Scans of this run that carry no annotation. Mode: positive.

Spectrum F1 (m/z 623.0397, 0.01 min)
289.9442	44
331.9554	76
351.9587	40
353.9577	36
393.9710	167
413.9775	103
415.9719	81
455.9866	131
457.9832	42
475.9941	156
477.9903	338
540.0065	852
541.0067	79
558.0167	266
623.0326	999

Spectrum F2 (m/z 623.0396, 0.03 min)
331.9536	68
351.9607	62
373.9620	36
393.9706	145
395.9685	39
413.9757	83
415.9734	95
455.9870	116
457.9847	48
475.9932	138
477.9894	303
540.0054	852
541.0075	78
558.0170	248
623.0317	999

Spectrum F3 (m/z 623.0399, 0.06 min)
269.9366	38
331.9528	71
351.9602	61
393.9690	135
395.9670	38
413.9758	91
415.9732	102
455.9871	138
457.9808	52
475.9948	157
477.9892	327
540.0054	899
541.0087	91
558.0153	257
623.0323	999

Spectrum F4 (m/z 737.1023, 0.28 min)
100.0745	32
101.0591	83
114.0659	61
116.0701	315
118.0857	273
622.0275	999
623.0321	150
624.0326	29

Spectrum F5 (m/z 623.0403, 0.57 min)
289.9436	41
331.9545	70
351.9601	51
393.9724	151
413.9767	92
415.9717	122
455.9891	144
457.9829	50
475.9920	157
477.9898	320
478.9932	39
540.0059	866
541.0099	101
558.0171	299
623.0322	999

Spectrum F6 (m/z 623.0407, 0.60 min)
331.9530	73
351.9595	63
393.9710	145
413.9761	85
415.9720	125
455.9879	132
457.9840	49
475.9944	164
477.9893	317
478.9864	38
540.0060	847
541.0079	89
558.0176	279
623.0320	999

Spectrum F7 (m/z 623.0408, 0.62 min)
289.9432	41
331.9521	68
351.9599	50
393.9706	162
413.9771	91
415.9731	115
455.9893	167
457.9844	54
475.9935	174
477.9875	334
540.0059	801
541.0079	105
558.0170	293
623.0325	999

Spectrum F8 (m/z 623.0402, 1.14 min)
125.9903	40
289.9441	41
331.9547	71
351.9641	60
353.9566	41
393.9712	130
413.9768	84
415.9736	107
455.9876	144
457.9850	42
475.9922	176
477.9898	291
478.9898	45
540.0063	890
541.0104	112
558.0172	304
623.0317	999

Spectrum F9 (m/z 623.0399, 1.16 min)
125.9909	44
331.9547	49
351.9599	49
393.9705	170
413.9758	114
415.9700	111
455.9854	148
457.9817	52
475.9949	132
477.9886	257
540.0062	827
541.0092	109
558.0149	266
623.0321	999

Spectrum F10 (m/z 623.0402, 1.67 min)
331.9554	83
351.9600	58
393.9723	173
413.9772	97
415.9760	79
455.9907	139
457.9857	52
475.9932	159
477.9900	280
540.0059	840
541.0128	107
558.0167	283
623.0325	999

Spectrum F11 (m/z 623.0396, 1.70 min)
289.9439	37
331.9525	86
351.9577	46
393.9719	152
413.9772	110
415.9716	98
455.9872	155
457.9818	43
475.9936	171
477.9887	344
478.9912	44
540.0065	848
541.0092	102
558.0168	277
559.0242	39
623.0317	999

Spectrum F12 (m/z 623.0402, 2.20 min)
289.9433	38
331.9551	63
351.9617	54
353.9561	39
373.9631	44
393.9691	163
413.9771	80
415.9713	94
455.9878	150
457.9843	45
475.9946	164
477.9884	318
540.0060	848
541.0069	104
558.0167	260
559.0198	37
623.0313	999

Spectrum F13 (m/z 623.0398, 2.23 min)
125.9913	43
329.9566	39
331.9551	86
351.9585	61
393.9692	193
395.9672	42
413.9786	97
415.9727	76
455.9874	164
457.9876	44
475.9928	186
477.9896	334
478.9847	44
540.0059	913
541.0098	107
558.0154	251
623.0319	999

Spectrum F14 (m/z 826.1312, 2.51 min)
188.0692	474
189.0721	82
205.0965	171
209.0748	45
545.0689	39
622.0293	999
623.0352	126
644.0047	69

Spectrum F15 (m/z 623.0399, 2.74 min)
289.9437	35
331.9546	85
351.9590	64
393.9691	150
413.9776	79
415.9716	132
455.9865	150
457.9800	42
475.9955	152
477.9893	276
540.0065	933
541.0065	117
558.0170	304
623.0322	999

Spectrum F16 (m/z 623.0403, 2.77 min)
125.9905	48
289.9436	56
331.9523	79
351.9595	75
393.9716	122
413.9750	89
415.9728	109
455.9858	153
457.9854	59
475.9936	180
477.9899	276
540.0058	867
541.0082	113
558.0162	273
623.0321	999

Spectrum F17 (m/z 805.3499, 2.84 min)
129.1021	335
130.1066	65
213.0869	232
226.1212	119
244.1275	115
337.1521	53
344.1362	59
355.1632	93
373.1675	61
433.1760	307
434.1781	75
470.2209	101
562.2740	55
640.2925	60
676.2930	81
698.2803	70
716.3028	51
805.3391	999

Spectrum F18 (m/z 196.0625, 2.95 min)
74.9304	39
77.0390	69
79.0540	65
80.0495	536
92.0492	71
105.0443	41
107.0487	367
108.0443	999
109.0488	58
110.0707	41
135.0455	60
136.0383	285
137.0277	40
156.9695	49
178.0480	76

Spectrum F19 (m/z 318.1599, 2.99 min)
70.0652	47
84.0444	110
84.0806	218
88.0398	113
102.0552	96
116.0709	244
120.0801	238
129.1024	999
130.1071	86
136.0389	135
159.1126	83
173.1265	169
181.0651	103
201.1160	110
217.0788	53
227.1360	58
231.1123	81
231.1514	56
244.1658	149
259.1237	102
276.1765	63
312.1244	53

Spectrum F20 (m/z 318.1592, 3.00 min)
70.0632	64
84.0442	105
84.0798	295
86.0956	142
98.0244	70
116.0716	75
120.0806	264
121.0816	63
128.1024	61
129.1020	999
130.0943	54
132.0993	78
157.0604	54
159.1127	123
171.0767	101
173.1277	290
181.0586	74
199.0713	61
200.0537	60
201.1314	69
217.0802	151
222.1239	96
231.1101	70
232.1136	58
244.1639	114
259.1443	82
276.1703	143
311.1021	69

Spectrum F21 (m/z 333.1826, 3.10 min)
84.0453	230
84.0798	273
86.0961	163
87.1017	40
102.0553	122
110.0716	80
120.0808	115
121.0837	36
129.0653	103
129.1017	999
130.0864	52
130.1028	68
136.0729	63
156.0781	40
166.0861	90
185.1288	44
197.1279	228
198.1350	45
215.1317	41
222.1262	80
235.1167	44
240.1328	229
294.1776	66

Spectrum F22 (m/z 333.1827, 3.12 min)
70.0661	90
84.0455	176
84.0805	185
86.0963	637
102.0538	118
103.0540	50
110.0703	59
120.0800	318
129.0657	142
129.1017	999
130.0670	60
130.1011	51
151.0604	53
156.0781	142
166.0862	90
187.1440	65
195.1152	50
197.1278	248
240.1381	103
277.1548	77
294.1833	124

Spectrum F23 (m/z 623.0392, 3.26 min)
289.9435	40
331.9538	93
351.9601	60
393.9722	178
413.9774	85
415.9726	124
455.9882	155
457.9802	71
475.9934	165
477.9907	368
540.0071	999
541.0080	110
558.0157	298
623.0319	974

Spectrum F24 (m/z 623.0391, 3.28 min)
289.9436	44
331.9544	77
333.9469	38
351.9608	45
353.9482	41
393.9710	130
413.9787	120
415.9735	94
455.9848	131
457.9817	49
475.9936	185
477.9897	302
478.9867	42
540.0060	787
541.0096	109
558.0166	299
623.0316	999

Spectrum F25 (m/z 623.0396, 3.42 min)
245.0778	41
289.9449	40
331.9552	69
351.9612	56
353.9541	43
393.9734	116
413.9781	108
415.9713	89
455.9882	156
475.9932	170
477.9889	317
540.0060	857
541.0094	85
558.0178	229
623.0325	999

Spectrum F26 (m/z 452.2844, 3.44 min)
70.0636	41
72.0818	114
80.9474	48
86.0954	328
87.0974	48
118.0836	83
120.0785	51
129.1010	244
132.1053	57
141.1043	51
173.1288	999
186.1259	54
201.1223	242
216.1329	92
231.1689	66
237.1459	39
281.1482	66
315.1725	60
336.2228	55
356.1951	71
372.2560	85
379.7441	50
382.2595	68

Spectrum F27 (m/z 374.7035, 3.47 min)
70.0626	92
84.0451	255
86.0959	168
88.0394	64
102.0571	141
120.0803	98
129.1013	677
132.1010	127
139.0488	186
153.0647	63
154.0489	64
157.0616	129
181.0604	270
182.0432	110
197.1272	103
199.0723	87
215.1394	156
217.0807	519
229.1546	999
230.1548	100
231.1133	102
242.1461	89
243.1352	96
244.1344	68
254.1468	64
276.1667	62
286.1606	83
357.2432	148

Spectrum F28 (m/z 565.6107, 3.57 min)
129.0998	80
136.0750	64
166.0849	124
187.1042	71
199.0710	111
217.0800	349
226.1551	291
237.1218	154
245.0761	560
246.0784	65
265.1194	138
277.1160	80
300.1222	82
325.2215	51
328.1146	234
329.1204	62
346.1241	238
347.1212	62
355.1982	204
423.2256	113
463.1836	54
491.1748	205
492.1796	107
509.1966	84
510.1937	64
520.2750	999
521.2778	249
522.2866	54

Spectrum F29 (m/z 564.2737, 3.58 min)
120.0809	70
129.1015	129
136.0759	101
166.0856	87
181.0599	74
199.0731	79
217.0806	449
218.0843	78
226.1553	459
227.0670	48
237.1248	206
245.0764	519
246.0795	56
247.1091	53
265.1192	141
266.1199	59
277.1158	100
286.1377	62
328.1151	262
346.1237	303
355.1971	173
423.2231	145
463.1839	57
491.1779	197
509.1916	58
520.2767	999
521.2787	271
522.2784	54

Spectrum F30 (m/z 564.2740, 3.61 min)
102.0544	78
120.0785	67
129.1023	160
136.0757	90
166.0874	218
181.0625	76
199.0697	70
217.0817	488
218.0866	73
226.1541	466
237.1234	170
245.0780	679
265.1147	128
277.1162	169
300.1212	115
318.1266	117
328.1137	305
329.1164	78
346.1243	358
347.1277	113
355.1924	241
423.2237	119
491.1748	96
509.1897	166
520.2793	999
521.2799	253
522.2876	70
555.2565	79

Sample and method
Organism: Homo sapiens
Mass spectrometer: maXis
Preparation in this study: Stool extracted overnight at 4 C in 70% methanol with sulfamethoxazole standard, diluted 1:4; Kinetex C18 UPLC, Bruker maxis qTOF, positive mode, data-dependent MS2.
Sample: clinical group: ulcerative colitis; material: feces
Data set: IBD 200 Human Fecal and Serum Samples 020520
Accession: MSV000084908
